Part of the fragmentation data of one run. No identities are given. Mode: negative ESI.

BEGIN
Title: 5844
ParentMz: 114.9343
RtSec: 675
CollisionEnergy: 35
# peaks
mz[114.934]=100
mz[97.931]=95
mz[68.995]=4
mz[71.014]=4
END

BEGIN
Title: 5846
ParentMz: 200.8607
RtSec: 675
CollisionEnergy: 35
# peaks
mz[99.925]=100
mz[200.858]=39
mz[180.991]=7
mz[132.990]=6
mz[104.996]=4
mz[161.002]=3
END

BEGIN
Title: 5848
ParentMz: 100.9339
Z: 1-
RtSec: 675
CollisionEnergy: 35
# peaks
mz[100.933]=100
mz[83.931]=43
END

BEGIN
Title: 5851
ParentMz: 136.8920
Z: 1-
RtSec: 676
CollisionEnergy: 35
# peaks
mz[136.891]=100
mz[99.925]=31
mz[93.034]=13
mz[116.995]=3
mz[101.924]=2
mz[53.017]=2
mz[115.993]=1
END

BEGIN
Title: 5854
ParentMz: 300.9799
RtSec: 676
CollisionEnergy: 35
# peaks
mz[248.973]=100
mz[240.989]=9
mz[281.002]=9
mz[197.003]=9
mz[260.978]=8
mz[176.996]=7
mz[204.989]=6
mz[232.984]=6
mz[260.995]=6
mz[280.985]=6
mz[116.995]=5
mz[132.990]=4
mz[128.996]=4
mz[216.990]=3
END

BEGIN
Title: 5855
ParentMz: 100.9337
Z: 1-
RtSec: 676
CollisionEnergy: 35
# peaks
mz[84.931]=100
mz[83.930]=12
mz[60.893]=3
mz[93.025]=3
END

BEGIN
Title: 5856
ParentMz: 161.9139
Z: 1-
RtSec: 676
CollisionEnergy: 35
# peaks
mz[115.920]=100
mz[99.925]=12
mz[161.913]=8
mz[61.988]=5
mz[134.047]=3
END

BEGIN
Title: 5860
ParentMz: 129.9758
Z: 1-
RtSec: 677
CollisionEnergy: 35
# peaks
mz[61.988]=100
END

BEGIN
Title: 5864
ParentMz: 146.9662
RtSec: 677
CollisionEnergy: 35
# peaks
mz[61.988]=100
mz[102.932]=20
mz[100.933]=7
mz[102.937]=4
END

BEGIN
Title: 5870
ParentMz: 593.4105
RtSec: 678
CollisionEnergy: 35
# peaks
mz[547.399]=100
mz[348.990]=61
mz[368.996]=49
mz[572.954]=49
mz[124.048]=43
mz[322.997]=43
END

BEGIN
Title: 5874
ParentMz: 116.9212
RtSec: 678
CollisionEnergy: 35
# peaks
mz[99.925]=100
mz[100.926]=7
END

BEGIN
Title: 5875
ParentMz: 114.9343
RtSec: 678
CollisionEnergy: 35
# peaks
mz[97.931]=100
mz[114.934]=81
mz[71.014]=4
END

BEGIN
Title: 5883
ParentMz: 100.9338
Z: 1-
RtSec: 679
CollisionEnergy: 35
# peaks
mz[100.933]=100
mz[83.930]=38
END

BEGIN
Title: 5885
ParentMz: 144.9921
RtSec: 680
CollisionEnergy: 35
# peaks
mz[100.933]=100
mz[99.925]=12
mz[116.928]=4
mz[83.930]=3
END

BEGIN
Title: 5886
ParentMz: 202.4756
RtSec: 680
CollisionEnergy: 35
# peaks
mz[116.928]=100
mz[99.925]=21
mz[117.928]=17
mz[100.933]=15
mz[116.995]=14
mz[100.925]=10
mz[182.987]=8
mz[154.992]=5
mz[75.005]=4
mz[114.948]=3
END

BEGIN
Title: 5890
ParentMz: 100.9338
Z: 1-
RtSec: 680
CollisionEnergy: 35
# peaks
mz[84.931]=100
mz[83.930]=7
END

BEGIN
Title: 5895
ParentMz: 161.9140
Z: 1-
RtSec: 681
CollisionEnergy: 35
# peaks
mz[115.920]=100
mz[99.925]=9
mz[161.913]=8
mz[61.988]=4
mz[134.047]=3
END

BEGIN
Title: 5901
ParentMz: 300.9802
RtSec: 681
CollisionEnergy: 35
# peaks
mz[248.973]=100
mz[260.978]=10
mz[232.984]=9
mz[280.984]=8
mz[197.003]=8
mz[240.989]=7
mz[260.995]=7
mz[176.996]=6
mz[216.989]=4
mz[217.008]=4
mz[156.990]=4
mz[194.986]=4
mz[204.989]=4
mz[281.001]=4
END

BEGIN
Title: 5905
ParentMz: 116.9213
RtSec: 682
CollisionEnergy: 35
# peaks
mz[99.925]=100
mz[100.926]=7
END

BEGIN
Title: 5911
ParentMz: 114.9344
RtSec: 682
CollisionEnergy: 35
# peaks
mz[97.931]=100
mz[114.934]=93
mz[71.014]=4
END

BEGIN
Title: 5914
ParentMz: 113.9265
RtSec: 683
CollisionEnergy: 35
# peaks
mz[97.931]=100
mz[68.995]=91
mz[113.926]=86
mz[69.999]=15
END

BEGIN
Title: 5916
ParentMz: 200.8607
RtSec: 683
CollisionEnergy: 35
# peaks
mz[99.925]=100
mz[200.858]=40
mz[180.991]=8
mz[160.985]=7
mz[132.990]=3
mz[161.002]=3
mz[116.995]=3
mz[92.995]=3
mz[162.050]=3
END

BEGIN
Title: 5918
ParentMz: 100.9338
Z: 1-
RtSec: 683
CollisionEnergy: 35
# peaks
mz[100.933]=100
mz[83.931]=41
END

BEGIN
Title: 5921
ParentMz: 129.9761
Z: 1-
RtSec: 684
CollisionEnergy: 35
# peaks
mz[61.988]=100
END

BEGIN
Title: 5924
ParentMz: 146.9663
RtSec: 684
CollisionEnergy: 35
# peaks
mz[61.988]=100
mz[102.932]=18
mz[100.933]=6
mz[102.938]=4
END

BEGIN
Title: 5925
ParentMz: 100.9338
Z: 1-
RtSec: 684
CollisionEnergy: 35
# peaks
mz[84.931]=100
mz[83.930]=8
mz[50.715]=6
mz[96.836]=4
mz[61.660]=4
mz[72.268]=3
END

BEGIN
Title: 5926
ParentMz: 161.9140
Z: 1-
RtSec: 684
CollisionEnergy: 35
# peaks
mz[115.920]=100
mz[99.925]=10
mz[161.913]=8
mz[61.988]=5
END

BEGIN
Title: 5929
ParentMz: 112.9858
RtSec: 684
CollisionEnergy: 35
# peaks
mz[68.995]=100
mz[112.985]=3
END

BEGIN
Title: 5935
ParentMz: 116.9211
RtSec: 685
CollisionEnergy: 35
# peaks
mz[99.925]=100
mz[100.925]=7
END

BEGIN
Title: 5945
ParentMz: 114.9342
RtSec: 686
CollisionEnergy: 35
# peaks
mz[97.931]=100
mz[114.933]=81
mz[71.013]=4
mz[68.995]=4
END

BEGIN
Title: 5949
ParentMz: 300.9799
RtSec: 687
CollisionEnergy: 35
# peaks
mz[248.973]=100
mz[232.984]=9
mz[176.996]=9
mz[280.985]=8
mz[240.989]=7
mz[197.003]=7
mz[260.996]=6
mz[116.996]=6
mz[166.992]=6
mz[281.002]=6
mz[260.980]=5
mz[194.987]=5
mz[128.996]=4
mz[170.987]=4
END

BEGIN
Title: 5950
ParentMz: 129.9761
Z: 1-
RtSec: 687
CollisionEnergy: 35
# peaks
mz[61.988]=100
END

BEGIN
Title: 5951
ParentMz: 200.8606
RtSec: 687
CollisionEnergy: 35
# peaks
mz[99.925]=100
mz[200.858]=44
mz[180.991]=8
mz[160.985]=7
mz[132.990]=6
mz[139.112]=5
END

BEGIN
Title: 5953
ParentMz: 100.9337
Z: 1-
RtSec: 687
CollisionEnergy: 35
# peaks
mz[100.933]=100
mz[83.930]=39
END

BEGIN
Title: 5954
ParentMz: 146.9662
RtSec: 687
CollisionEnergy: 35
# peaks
mz[61.988]=100
mz[102.932]=15
mz[100.933]=5
mz[102.937]=3
END

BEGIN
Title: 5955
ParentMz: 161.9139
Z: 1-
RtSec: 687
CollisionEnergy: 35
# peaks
mz[115.920]=100
mz[99.925]=9
mz[161.913]=6
mz[61.988]=3
END

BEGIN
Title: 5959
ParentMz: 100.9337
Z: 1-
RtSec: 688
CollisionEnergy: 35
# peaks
mz[84.931]=100
mz[83.931]=8
END

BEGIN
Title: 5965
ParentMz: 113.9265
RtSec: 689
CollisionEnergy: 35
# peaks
mz[68.995]=100
mz[97.931]=93
mz[113.926]=74
mz[69.999]=17
END

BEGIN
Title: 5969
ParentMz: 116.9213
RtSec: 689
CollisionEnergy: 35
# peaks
mz[99.925]=100
mz[100.925]=7
END

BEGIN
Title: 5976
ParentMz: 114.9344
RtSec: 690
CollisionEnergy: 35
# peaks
mz[97.931]=100
mz[114.933]=80
mz[71.013]=5
END

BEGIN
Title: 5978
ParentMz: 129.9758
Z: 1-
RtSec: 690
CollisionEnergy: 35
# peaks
mz[61.988]=100
END

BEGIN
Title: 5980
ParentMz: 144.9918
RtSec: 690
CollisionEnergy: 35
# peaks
mz[100.933]=100
mz[99.925]=11
mz[116.928]=4
mz[83.930]=3
END

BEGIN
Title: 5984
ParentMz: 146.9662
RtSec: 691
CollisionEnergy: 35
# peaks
mz[61.988]=100
mz[102.932]=13
mz[100.933]=4
END

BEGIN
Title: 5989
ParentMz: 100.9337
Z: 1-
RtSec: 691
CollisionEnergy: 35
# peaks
mz[100.933]=100
mz[83.930]=39
END

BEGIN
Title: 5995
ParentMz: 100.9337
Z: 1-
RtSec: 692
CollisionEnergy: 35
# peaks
mz[84.931]=100
mz[83.931]=7
mz[58.029]=4
END

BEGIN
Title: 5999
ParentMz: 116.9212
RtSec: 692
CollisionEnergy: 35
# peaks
mz[99.925]=100
mz[100.926]=7
END

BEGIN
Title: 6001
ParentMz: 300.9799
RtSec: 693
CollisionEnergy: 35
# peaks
mz[248.973]=100
mz[260.979]=10
mz[240.990]=10
mz[197.003]=10
mz[280.984]=9
mz[260.995]=9
mz[176.996]=9
mz[281.002]=7
mz[232.984]=6
mz[216.989]=6
mz[170.987]=5
mz[204.989]=5
mz[128.995]=5
mz[116.995]=4
END

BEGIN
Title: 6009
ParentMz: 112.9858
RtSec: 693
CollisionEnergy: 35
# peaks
mz[68.995]=100
mz[112.985]=3
END

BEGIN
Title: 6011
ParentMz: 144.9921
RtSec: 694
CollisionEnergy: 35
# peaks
mz[100.933]=100
mz[99.926]=11
mz[116.928]=4
mz[83.931]=3
END

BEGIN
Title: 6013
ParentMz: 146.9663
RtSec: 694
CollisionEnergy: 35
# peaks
mz[61.988]=100
mz[102.932]=12
mz[100.933]=4
END

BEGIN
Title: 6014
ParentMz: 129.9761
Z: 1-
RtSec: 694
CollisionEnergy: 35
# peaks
mz[61.988]=100
END

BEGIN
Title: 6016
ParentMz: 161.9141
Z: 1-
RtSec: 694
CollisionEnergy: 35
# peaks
mz[115.920]=100
mz[161.913]=9
mz[99.925]=8
mz[61.988]=3
END

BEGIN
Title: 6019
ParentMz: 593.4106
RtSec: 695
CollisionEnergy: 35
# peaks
mz[547.402]=100
mz[321.191]=47
mz[522.025]=45
mz[75.880]=45
mz[150.109]=40
END

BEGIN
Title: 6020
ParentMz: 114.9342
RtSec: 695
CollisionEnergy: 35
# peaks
mz[97.931]=100
mz[114.934]=97
mz[71.014]=11
mz[68.995]=8
END

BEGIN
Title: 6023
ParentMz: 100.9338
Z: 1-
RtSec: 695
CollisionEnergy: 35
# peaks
mz[100.933]=100
mz[83.930]=39
END

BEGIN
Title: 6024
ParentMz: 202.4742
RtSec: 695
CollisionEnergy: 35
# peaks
mz[116.928]=100
mz[99.925]=20
mz[116.995]=15
mz[117.928]=13
mz[182.987]=10
mz[100.925]=9
mz[154.992]=5
mz[75.005]=5
mz[100.933]=5
mz[108.990]=3
END

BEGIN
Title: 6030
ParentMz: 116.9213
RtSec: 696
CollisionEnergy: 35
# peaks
mz[99.925]=100
mz[100.926]=6
END

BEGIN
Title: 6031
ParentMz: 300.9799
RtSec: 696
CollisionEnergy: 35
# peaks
mz[248.973]=100
mz[197.002]=12
mz[280.984]=12
mz[240.989]=11
mz[232.984]=10
mz[176.996]=10
mz[260.995]=9
mz[281.002]=9
mz[116.995]=9
mz[260.978]=9
mz[170.987]=8
mz[216.989]=7
mz[194.987]=6
mz[128.996]=6
END

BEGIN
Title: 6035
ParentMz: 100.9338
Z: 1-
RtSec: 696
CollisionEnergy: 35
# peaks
mz[84.931]=100
mz[83.931]=6
END

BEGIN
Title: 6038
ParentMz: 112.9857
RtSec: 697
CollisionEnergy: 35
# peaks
mz[68.995]=100
END

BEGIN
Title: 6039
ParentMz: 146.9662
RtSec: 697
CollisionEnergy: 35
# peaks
mz[61.988]=100
mz[102.932]=10
mz[100.933]=3
END

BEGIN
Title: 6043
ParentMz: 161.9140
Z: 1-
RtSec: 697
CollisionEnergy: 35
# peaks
mz[115.920]=100
mz[99.925]=10
mz[161.913]=8
mz[61.988]=5
END

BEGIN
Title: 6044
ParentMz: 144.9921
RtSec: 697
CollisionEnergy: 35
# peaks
mz[100.933]=100
mz[99.925]=11
mz[116.928]=4
mz[83.930]=3
END

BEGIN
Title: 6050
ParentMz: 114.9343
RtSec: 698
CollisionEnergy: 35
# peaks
mz[97.931]=100
mz[114.934]=80
mz[71.014]=11
mz[68.995]=6
END

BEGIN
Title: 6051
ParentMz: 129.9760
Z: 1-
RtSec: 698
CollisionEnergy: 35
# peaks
mz[61.988]=100
END

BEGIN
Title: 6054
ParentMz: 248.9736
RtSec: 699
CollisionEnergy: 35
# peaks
mz[248.973]=100
mz[228.989]=13
mz[114.949]=10
mz[116.995]=8
mz[112.985]=8
mz[61.988]=5
mz[164.996]=5
mz[188.996]=5
mz[229.008]=4
mz[140.995]=4
mz[158.938]=3
mz[86.954]=3
mz[130.943]=3
mz[168.990]=3
END

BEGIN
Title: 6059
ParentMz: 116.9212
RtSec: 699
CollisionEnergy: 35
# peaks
mz[99.925]=100
mz[100.925]=8
END

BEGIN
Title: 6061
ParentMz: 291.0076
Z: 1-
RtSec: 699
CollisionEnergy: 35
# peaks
mz[186.998]=100
mz[166.992]=60
mz[116.995]=39
mz[207.005]=33
mz[204.989]=20
mz[250.994]=19
mz[291.007]=19
mz[92.995]=19
mz[270.982]=18
mz[230.988]=16
mz[271.000]=13
mz[202.992]=11
mz[154.993]=10
mz[222.999]=8
END

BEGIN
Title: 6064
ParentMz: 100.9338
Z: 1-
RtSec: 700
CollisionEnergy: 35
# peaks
mz[100.933]=100
mz[83.930]=39
END

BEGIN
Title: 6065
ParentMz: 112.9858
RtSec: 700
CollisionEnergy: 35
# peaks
mz[68.995]=100
mz[112.985]=3
END

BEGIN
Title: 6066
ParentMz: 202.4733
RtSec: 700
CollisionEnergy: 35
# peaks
mz[116.928]=100
mz[99.925]=19
mz[116.995]=17
mz[117.928]=15
mz[182.987]=12
mz[100.925]=8
mz[154.992]=8
mz[100.933]=5
mz[75.005]=4
mz[108.990]=3
END

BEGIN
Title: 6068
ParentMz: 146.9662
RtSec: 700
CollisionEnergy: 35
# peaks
mz[61.988]=100
mz[102.932]=8
END

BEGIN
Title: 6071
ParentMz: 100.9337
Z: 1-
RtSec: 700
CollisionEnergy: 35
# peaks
mz[84.931]=100
mz[83.931]=6
mz[56.807]=3
END

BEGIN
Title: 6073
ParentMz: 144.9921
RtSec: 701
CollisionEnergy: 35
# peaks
mz[100.933]=100
mz[99.926]=11
mz[116.928]=4
mz[83.931]=3
END

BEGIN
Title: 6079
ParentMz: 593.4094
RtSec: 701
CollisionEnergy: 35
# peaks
mz[547.403]=100
mz[409.010]=49
mz[342.980]=45
mz[321.192]=45
mz[368.995]=34
mz[303.182]=33
mz[290.987]=31
mz[552.987]=31
mz[352.982]=27
mz[300.991]=27
mz[108.990]=27
mz[92.995]=26
mz[296.994]=25
mz[168.973]=25
END

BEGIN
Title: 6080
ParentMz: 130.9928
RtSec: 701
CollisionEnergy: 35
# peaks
mz[113.926]=100
mz[130.992]=57
mz[98.939]=54
mz[87.045]=28
mz[97.931]=20
mz[61.988]=17
mz[68.998]=14
mz[54.999]=5
mz[94.937]=4
mz[69.034]=4
mz[111.051]=4
mz[82.994]=4
mz[99.960]=4
mz[56.977]=4
END

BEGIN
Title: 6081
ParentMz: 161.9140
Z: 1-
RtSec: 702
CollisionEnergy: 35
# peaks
mz[115.920]=100
mz[99.925]=11
mz[161.913]=8
mz[61.988]=5
END

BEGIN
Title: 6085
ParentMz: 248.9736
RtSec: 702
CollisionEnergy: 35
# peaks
mz[248.972]=100
mz[228.989]=19
mz[116.995]=14
mz[114.949]=12
mz[61.988]=7
mz[164.996]=6
mz[178.992]=6
mz[112.985]=6
mz[140.995]=5
mz[209.002]=4
mz[182.986]=4
mz[188.997]=4
mz[108.990]=4
mz[92.995]=4
END

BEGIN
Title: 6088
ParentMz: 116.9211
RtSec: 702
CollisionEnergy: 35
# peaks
mz[99.925]=100
mz[100.925]=6
END

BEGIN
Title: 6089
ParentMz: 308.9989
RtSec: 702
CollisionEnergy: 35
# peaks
mz[204.989]=100
mz[224.995]=32
mz[308.999]=27
mz[268.984]=12
mz[288.991]=11
mz[240.989]=11
mz[245.002]=8
mz[154.992]=7
mz[176.996]=7
mz[242.986]=7
mz[92.995]=6
mz[248.997]=6
mz[228.990]=5
mz[156.990]=5
END

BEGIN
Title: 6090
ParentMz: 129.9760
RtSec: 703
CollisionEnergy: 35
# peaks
mz[61.988]=100
END

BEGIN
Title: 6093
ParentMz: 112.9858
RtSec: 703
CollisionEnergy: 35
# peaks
mz[68.995]=100
mz[112.985]=3
END

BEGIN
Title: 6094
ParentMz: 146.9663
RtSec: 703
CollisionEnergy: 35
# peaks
mz[61.988]=100
mz[102.932]=6
END

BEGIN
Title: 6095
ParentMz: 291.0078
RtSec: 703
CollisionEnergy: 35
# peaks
mz[186.998]=100
mz[166.992]=74
mz[207.004]=47
mz[116.995]=35
mz[270.981]=24
mz[204.989]=21
mz[291.007]=21
mz[92.995]=20
mz[250.993]=16
mz[270.999]=13
mz[202.992]=13
mz[227.011]=13
mz[222.998]=12
mz[130.992]=12
END

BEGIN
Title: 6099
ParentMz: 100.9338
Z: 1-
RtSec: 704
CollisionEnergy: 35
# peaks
mz[100.933]=100
mz[83.931]=40
END

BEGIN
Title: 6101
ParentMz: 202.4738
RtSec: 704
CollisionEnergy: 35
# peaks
mz[116.928]=100
mz[116.995]=27
mz[99.925]=18
mz[117.928]=16
mz[182.987]=15
mz[154.992]=10
mz[108.990]=8
mz[75.005]=6
mz[100.926]=6
mz[92.995]=3
END

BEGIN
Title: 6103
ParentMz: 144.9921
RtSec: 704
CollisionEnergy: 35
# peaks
mz[100.933]=100
mz[99.926]=11
mz[116.928]=4
END

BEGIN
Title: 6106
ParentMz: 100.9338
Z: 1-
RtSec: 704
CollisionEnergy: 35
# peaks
mz[84.931]=100
mz[58.030]=4
mz[83.931]=3
END

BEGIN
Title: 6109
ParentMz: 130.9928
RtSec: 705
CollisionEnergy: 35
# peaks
mz[130.992]=100
mz[113.926]=97
mz[98.939]=52
mz[87.045]=32
mz[97.931]=23
mz[68.998]=23
mz[61.988]=16
mz[82.994]=7
mz[62.985]=5
mz[54.999]=4
mz[98.913]=4
mz[66.999]=3
mz[70.940]=3
mz[54.921]=3
END

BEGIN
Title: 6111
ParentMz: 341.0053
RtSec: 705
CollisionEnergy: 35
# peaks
mz[216.989]=100
mz[236.995]=72
mz[257.001]=23
mz[300.990]=22
mz[341.004]=20
mz[254.985]=18
mz[280.984]=17
mz[252.989]=15
mz[320.997]=11
mz[320.978]=11
mz[188.996]=8
mz[277.009]=8
mz[204.989]=7
mz[166.992]=7
END

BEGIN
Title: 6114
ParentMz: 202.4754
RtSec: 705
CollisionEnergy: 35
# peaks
mz[116.928]=100
mz[116.995]=27
mz[182.987]=16
mz[99.925]=14
mz[154.992]=13
mz[117.928]=13
mz[108.990]=8
mz[75.005]=6
mz[100.926]=5
END

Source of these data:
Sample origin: Homo sapiens
Instrument: Thermo Orbitrap Fusion Lumos Tribrid
Study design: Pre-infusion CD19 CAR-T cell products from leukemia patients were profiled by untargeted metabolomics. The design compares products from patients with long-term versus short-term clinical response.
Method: reversed-phase negative mode
Clinical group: leukemia
Material: pre-infusion CD19 CAR-T cells
Run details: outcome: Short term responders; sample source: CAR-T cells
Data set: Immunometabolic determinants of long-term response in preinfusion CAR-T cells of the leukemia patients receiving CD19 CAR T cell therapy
